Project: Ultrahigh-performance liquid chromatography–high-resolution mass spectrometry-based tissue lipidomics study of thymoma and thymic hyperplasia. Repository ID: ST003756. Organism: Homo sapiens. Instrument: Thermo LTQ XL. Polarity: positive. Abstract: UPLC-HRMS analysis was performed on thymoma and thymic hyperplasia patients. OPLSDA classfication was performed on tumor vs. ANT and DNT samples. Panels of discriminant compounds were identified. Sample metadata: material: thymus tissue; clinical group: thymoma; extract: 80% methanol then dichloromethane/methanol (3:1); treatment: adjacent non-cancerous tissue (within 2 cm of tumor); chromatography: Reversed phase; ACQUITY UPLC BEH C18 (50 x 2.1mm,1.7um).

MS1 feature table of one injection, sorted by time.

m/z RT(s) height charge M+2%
114.091 140 8.8e3 - -
816.636 140 6.6e3 1 -
820.530 140 3.4e3 1 -
738.549 141 3.4e3 1 -
427.342 141 3.1e3 - -
382.285 142 3.4e4 1 -
381.277 142 4.9e3 - -
144.101 144 1.6e4 - -
730.241 146 8.6e3 1 37
194.117 146 6.7e3 - -
772.611 146 6.2e3 1 -
550.142 146 4.8e3 1 -
702.211 147 2.1e4 1 28
924.658 147 1.2e4 1 20
764.563 148 4.5e3 1 48
102.129 148 3.9e3 - -
532.186 148 3.0e3 - -
150.112 149 9.0e3 - -
196.815 149 5.5e3 - -
932.579 149 3.2e3 1 -
116.143 150 3.4e4 - -
928.690 150 1.8e4 1 15
117.138 152 5.0e4 - -
110.059 152 1.8e4 - -
139.122 152 1.6e4 - -
728.585 152 8.2e3 1 -
196.154 152 7.0e3 - -
818.513 152 4.1e3 1 -
124.038 152 3.7e3 - -
115.122 153 4.7e4 - -
125.107 153 2.8e4 - -
130.158 153 2.6e4 - -
265.007 156 1.1e4 - -
684.558 157 8.1e3 1 -
880.631 157 7.4e3 1 15
198.704 157 3.4e3 - -
171.149 159 4.6e4 - -
104.070 159 3.0e4 - -
788.540 159 1.5e4 1 -
175.163 159 5.3e3 - -
